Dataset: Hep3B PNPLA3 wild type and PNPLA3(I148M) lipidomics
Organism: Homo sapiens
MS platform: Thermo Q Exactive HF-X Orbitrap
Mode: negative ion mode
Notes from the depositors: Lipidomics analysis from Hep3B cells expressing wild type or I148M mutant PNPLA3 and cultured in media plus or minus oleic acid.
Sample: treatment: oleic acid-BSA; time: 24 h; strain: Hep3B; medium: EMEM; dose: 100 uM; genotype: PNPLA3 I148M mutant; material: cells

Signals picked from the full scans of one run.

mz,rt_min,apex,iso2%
482.336,22.56,3.7e4,-
249.029,22.57,4.3e4,-
843.593,22.59,1.4e5,-
777.634,22.60,7.8e4,-
769.571,22.62,1.0e5,-
248.891,22.65,4.5e4,-
815.604,22.68,1.2e5,-
723.686,22.68,5.7e4,-
713.538,22.68,3.8e4,-
214.484,22.70,5.8e4,-
688.957,22.70,4.5e4,-
383.353,22.76,7.2e4,-
214.481,22.76,7.1e4,-
249.036,22.76,5.6e4,-
810.910,22.76,4.3e4,-
312.888,22.76,3.6e4,-
248.888,22.77,8.5e4,-
493.463,22.77,4.1e4,-
808.835,22.77,3.9e4,-
444.891,22.77,3.7e4,-
506.982,22.77,3.7e4,-
804.826,22.77,3.6e4,-
249.029,22.79,8.8e4,-
761.605,22.79,5.8e4,-
740.848,22.80,4.4e4,-
248.972,22.82,3.1e5,-
245.984,22.82,3.7e4,-
831.854,22.82,3.6e4,-
611.562,22.83,2.0e5,-
513.452,22.83,1.3e5,-
485.420,22.83,1.1e5,-
299.259,22.83,4.1e4,-
625.578,22.83,3.6e4,-
481.332,22.85,8.2e4,-
817.838,22.85,4.1e4,-
1008.902,22.90,3.6e4,-
214.484,22.96,5.9e4,-
553.502,22.96,4.3e4,-
204.041,22.96,3.7e4,-
639.594,22.99,1.4e5,-
214.481,23.00,6.0e4,-
668.627,23.02,5.3e4,-
659.454,23.04,4.0e4,-
841.627,23.04,3.6e4,-
758.650,23.05,4.7e4,-
500.439,23.08,1.4e5,-
621.475,23.08,4.3e4,-
795.635,23.08,3.9e4,-
1095.853,23.10,1.0e5,-
597.546,23.10,4.7e4,-
795.589,23.10,4.5e4,-
743.632,23.10,4.5e4,-
724.689,23.15,4.3e4,-
214.485,23.16,5.9e4,-
823.624,23.16,4.0e4,-
457.388,23.18,7.8e4,-
811.582,23.18,7.7e4,-
570.518,23.21,4.2e4,-
702.587,23.23,1.6e5,-
777.634,23.23,9.7e4,-
721.586,23.23,5.0e4,-
741.569,23.23,4.0e4,-
843.593,23.24,1.6e5,24
764.608,23.24,4.3e4,-
812.586,23.24,4.2e4,-
781.607,23.25,5.0e4,-
713.538,23.25,4.3e4,-
831.647,23.27,4.2e4,-
248.885,23.27,4.0e4,-
709.646,23.29,2.8e5,-
774.645,23.29,4.2e4,-
1079.858,23.29,3.7e4,-
713.620,23.32,1.8e5,-
248.972,23.33,2.9e5,-
710.650,23.33,1.5e5,-
581.528,23.33,1.5e5,-
541.464,23.33,5.8e4,-
599.508,23.33,4.3e4,-
701.584,23.35,3.0e5,-
397.369,23.35,2.0e5,-
510.497,23.35,1.4e5,-
426.404,23.35,8.4e4,-
242.994,23.35,7.5e4,-
227.092,23.35,5.8e4,-
567.536,23.35,5.6e4,-
412.388,23.35,5.3e4,-
742.923,23.35,5.3e4,-
248.980,23.35,5.1e4,-
831.854,23.35,4.8e4,-
497.458,23.35,4.2e4,-
486.003,23.35,4.1e4,-
469.426,23.35,3.8e4,-
439.416,23.36,2.9e5,-
241.996,23.36,1.6e5,-
496.482,23.36,1.1e5,-
1012.875,23.36,8.5e4,-
531.408,23.36,6.4e4,-
296.893,23.36,5.2e4,-
444.891,23.36,4.5e4,-
595.568,23.36,4.4e4,-
499.418,23.36,3.8e4,-
691.697,23.36,3.6e4,-
579.572,23.38,1.3e5,-
757.646,23.38,9.1e4,-
566.560,23.38,6.9e4,-
803.822,23.38,5.8e4,-
775.792,23.38,5.1e4,-
479.447,23.38,4.8e4,-
369.337,23.38,4.5e4,-
860.847,23.38,4.4e4,-
521.494,23.38,4.3e4,-
297.059,23.38,4.0e4,-
355.322,23.38,3.8e4,-
458.391,23.38,3.7e4,-
525.490,23.38,3.6e4,-
817.839,23.38,3.6e4,-
850.820,23.38,3.5e4,-
214.483,23.39,8.0e4,-
243.160,23.39,4.8e4,-
248.984,23.39,3.6e4,-
556.502,23.41,1.7e5,-
744.599,23.41,1.1e5,-
249.031,23.41,7.1e4,-
810.910,23.41,4.5e4,-
299.980,23.41,3.8e4,-
609.558,23.42,1.7e5,-
728.604,23.42,7.5e4,-
723.627,23.44,4.2e4,-
711.654,23.44,3.8e4,-
681.615,23.45,5.7e4,-
542.486,23.47,4.4e4,-
497.440,23.48,4.3e4,-
696.658,23.48,4.3e4,-
471.387,23.50,4.3e4,-
649.512,23.53,6.4e4,-
738.583,23.53,6.1e4,-
1079.859,23.53,4.2e4,-
653.609,23.56,3.6e4,-
214.486,23.57,5.6e4,-
529.472,23.57,4.4e4,-
627.539,23.57,3.6e4,-
773.642,23.59,5.9e4,-
513.433,23.59,5.0e4,-
560.443,23.59,3.5e4,-
1011.871,23.61,1.0e5,-
727.648,23.61,8.9e4,-
1007.897,23.61,5.9e4,-
514.454,23.61,4.8e4,-
685.589,23.62,5.7e4,-
285.207,23.62,3.6e4,-
1028.869,23.64,2.3e5,-
640.595,23.64,8.7e4,-
569.515,23.64,8.2e4,-
462.323,23.65,6.1e4,-
265.148,23.68,4.9e4,-
763.604,23.71,1.1e5,-
830.593,23.71,4.0e4,-
1142.846,23.71,3.9e4,-
1097.859,23.74,3.8e4,-
717.611,23.76,4.3e4,-
248.945,23.78,5.4e4,-
1027.866,23.79,3.1e5,-
726.645,23.81,2.9e5,-
705.713,23.81,3.6e4,-
501.441,23.81,3.6e4,-
812.585,23.82,5.3e4,-
1079.858,23.82,4.2e4,-
795.588,23.85,5.2e4,-
732.625,23.90,5.5e4,-
737.580,23.93,1.2e5,-
569.494,23.94,4.3e4,-
295.228,23.94,3.5e4,-
585.534,23.96,3.8e4,-
748.619,23.97,8.4e4,-
571.476,23.97,5.0e4,-
248.891,23.97,4.4e4,-
703.590,23.99,5.2e4,-
570.518,23.99,3.9e4,-
244.901,24.00,1.8e5,-
714.624,24.00,9.1e4,-
742.632,24.00,6.9e4,-
622.623,24.02,4.5e4,-
248.887,24.04,4.9e4,-
315.254,24.04,4.5e4,-
741.569,24.04,3.6e4,-
727.600,24.06,1.4e5,-
667.625,24.06,1.1e5,-
541.485,24.06,1.0e5,-
743.595,24.08,1.9e5,-
486.423,24.08,4.9e4,-
753.576,24.09,3.7e4,-
657.475,24.14,7.3e4,-
627.539,24.14,3.6e4,-
1029.873,24.18,9.9e4,-
471.404,24.20,6.9e4,-
1095.853,24.21,1.3e5,-
839.618,24.21,1.1e5,54
782.611,24.21,4.1e4,-
686.593,24.21,3.7e4,-
299.979,24.23,3.7e4,-
715.613,24.24,9.9e4,-
778.637,24.24,5.8e4,-
795.634,24.29,4.8e4,-
751.717,24.29,4.7e4,-
816.607,24.31,4.1e4,-
497.458,24.32,3.6e4,-
583.531,24.34,2.7e5,-
248.945,24.35,5.9e4,-
248.886,24.35,4.7e4,-
612.565,24.37,9.8e4,-
249.034,24.37,5.2e4,-
1044.856,24.37,4.5e4,-
330.036,24.37,3.6e4,-
273.980,24.38,4.0e4,-
1017.837,24.40,5.5e4,-
720.590,24.41,7.7e4,-
691.697,24.41,3.6e4,-
770.574,24.44,7.4e4,-
497.439,24.44,5.1e4,-
695.655,24.47,9.0e4,-
713.538,24.47,4.7e4,-
793.629,24.49,2.8e5,-
769.570,24.49,1.4e5,-
777.634,24.49,1.1e5,-
860.590,24.50,2.6e5,-
719.587,24.50,1.4e5,-
584.534,24.50,1.3e5,-
677.544,24.50,6.9e4,-
830.593,24.50,4.2e4,-
685.506,24.53,6.2e4,-
280.898,24.55,3.5e4,-
227.981,24.56,5.3e4,-
629.443,24.56,5.3e4,-
741.569,24.58,4.2e4,-
249.032,24.58,4.1e4,-
857.573,24.61,3.9e4,-
782.833,24.61,3.7e4,-
735.582,24.62,2.9e5,-
794.633,24.64,1.5e5,-
711.653,24.64,4.9e4,-
299.980,24.65,3.6e4,-
721.586,24.69,6.5e4,-
716.616,24.69,4.9e4,-
1141.843,24.69,4.7e4,-
1013.877,24.69,3.6e4,-
528.470,24.71,2.0e5,-
557.503,24.71,3.7e4,-
811.582,24.72,9.6e4,-
825.632,24.74,4.2e4,-
747.617,24.75,3.2e5,-
799.609,24.78,1.2e5,-
1018.839,24.78,4.1e4,-
1044.856,24.78,4.0e4,-
213.911,24.80,5.6e4,-
714.844,24.80,4.0e4,-
215.129,24.80,3.8e4,-
823.623,24.80,3.6e4,-
569.494,24.81,4.7e4,-
608.607,24.81,3.7e4,-
249.030,24.81,3.6e4,-
861.592,24.83,1.1e5,-
585.534,24.83,3.9e4,-
214.482,24.84,7.1e4,-
1079.858,24.87,4.2e4,-
1096.856,24.89,1.0e5,-
659.454,24.89,4.4e4,-
762.601,24.93,2.3e5,-
1080.862,24.95,4.9e4,-
296.893,24.95,4.0e4,-
781.608,24.99,5.8e4,-
843.593,25.00,2.7e5,29
815.562,25.00,5.2e4,-
1142.846,25.00,4.4e4,-
234.929,25.02,2.3e5,-
204.940,25.02,2.2e5,-
230.931,25.02,1.8e5,-
238.932,25.02,1.6e5,-
202.939,25.02,1.4e5,-
792.861,25.02,9.9e4,-
203.940,25.02,9.8e4,-
206.942,25.02,9.6e4,-
506.982,25.02,4.5e4,-
640.911,25.02,4.0e4,-
201.940,25.02,3.6e4,-
656.885,25.03,2.9e5,-
672.860,25.03,1.9e5,-
724.873,25.03,1.7e5,-
650.867,25.03,1.1e5,-
740.847,25.03,1.0e5,-
718.855,25.03,8.1e4,-
860.847,25.03,6.7e4,-
808.835,25.03,6.0e4,-
702.878,25.03,4.9e4,-
854.831,25.03,4.3e4,-
692.855,25.03,4.3e4,-
876.822,25.03,4.0e4,-
400.909,25.05,3.3e5,-
446.905,25.05,2.9e5,-
468.896,25.05,2.7e5,-
430.928,25.05,2.5e5,10
514.893,25.05,2.4e5,-
536.884,25.05,2.4e5,-
604.872,25.05,2.2e5,-
582.880,25.05,1.8e5,-
498.916,25.05,1.6e5,13
367.906,25.05,1.5e5,-
566.903,25.05,1.4e5,-
394.892,25.05,1.1e5,-
634.891,25.05,9.7e4,-
462.880,25.05,8.5e4,-
435.894,25.05,8.2e4,-
530.867,25.05,8.0e4,-
598.855,25.05,7.7e4,-
620.846,25.05,6.5e4,-
472.917,25.05,5.6e4,-
404.929,25.05,5.3e4,-
439.888,25.05,5.0e4,-
484.871,25.05,4.9e4,-
786.842,25.05,4.7e4,-
734.829,25.05,4.5e4,-
556.880,25.05,4.2e4,-
540.904,25.05,4.2e4,-
576.863,25.05,4.0e4,-
608.892,25.05,3.9e4,-
246.936,25.05,3.9e4,-
624.868,25.05,3.8e4,-
666.842,25.05,3.6e4,-
260.916,25.06,9.2e4,-
362.875,25.06,8.9e4,-
336.942,25.06,8.5e4,-
371.901,25.06,8.1e4,-
328.904,25.06,7.6e4,-
396.891,25.06,7.0e4,-
326.905,25.06,6.8e4,-
408.934,25.06,6.5e4,-
492.898,25.06,5.7e4,-
268.954,25.06,5.5e4,-
560.885,25.06,5.5e4,-
628.873,25.06,5.1e4,-
258.917,25.06,4.9e4,-
340.946,25.06,4.4e4,-
476.921,25.06,4.3e4,-
464.878,25.06,4.2e4,-
330.899,25.06,4.1e4,-
254.917,25.06,4.1e4,-
507.876,25.06,3.7e4,-
257.919,25.06,3.7e4,-
288.937,25.08,2.6e5,14
272.959,25.08,1.3e5,25
356.924,25.08,1.2e5,-
424.911,25.08,8.7e4,-
246.960,25.08,3.5e4,-
224.880,25.11,3.1e5,-
511.792,25.11,2.8e5,-
221.878,25.11,2.8e5,-
218.878,25.11,2.6e5,-
303.913,25.11,2.3e5,-
366.905,25.11,2.3e5,-
390.870,25.11,1.9e5,7
317.965,25.11,1.8e5,-
229.937,25.11,1.7e5,-
239.949,25.11,1.7e5,-
207.931,25.11,1.5e5,-
227.894,25.11,1.5e5,-
288.140,25.11,1.4e5,-
537.769,25.11,1.2e5,-
215.868,25.11,1.2e5,-
656.716,25.11,1.1e5,-
416.846,25.11,1.0e5,-
247.983,25.11,9.8e4,-
467.785,25.11,9.2e4,-
217.865,25.11,8.0e4,-
216.981,25.11,7.6e4,-
260.036,25.11,7.6e4,-
237.930,25.11,7.0e4,-
209.927,25.11,6.7e4,-
245.983,25.11,6.7e4,-
274.088,25.11,6.7e4,-
361.890,25.11,6.6e4,-
285.908,25.11,6.5e4,-
203.928,25.11,6.0e4,-
304.869,25.11,5.4e4,-
241.946,25.11,5.4e4,-
365.884,25.11,4.5e4,-
235.085,25.11,4.2e4,-
246.093,25.11,4.1e4,-
229.916,25.11,4.0e4,-
508.876,25.13,4.3e4,-
440.889,25.14,5.6e4,-
673.481,25.14,3.9e4,-
788.545,25.16,6.4e4,-
217.112,25.16,6.2e4,-
203.060,25.17,1.9e5,-
372.901,25.17,1.2e5,-
256.874,25.17,5.7e4,-
570.847,25.17,5.7e4,-
258.872,25.17,4.0e4,-
434.872,25.21,7.3e4,-
212.881,25.23,2.9e5,-
232.764,25.23,1.1e5,-
234.761,25.23,8.4e4,-
322.887,25.23,7.4e4,-
230.766,25.23,6.5e4,-
214.879,25.23,5.9e4,-
210.897,25.23,5.2e4,-
230.956,25.24,3.9e4,-
242.994,25.28,7.9e4,-
256.955,25.28,4.4e4,-
242.498,25.28,3.8e4,-
502.859,25.31,5.5e4,-
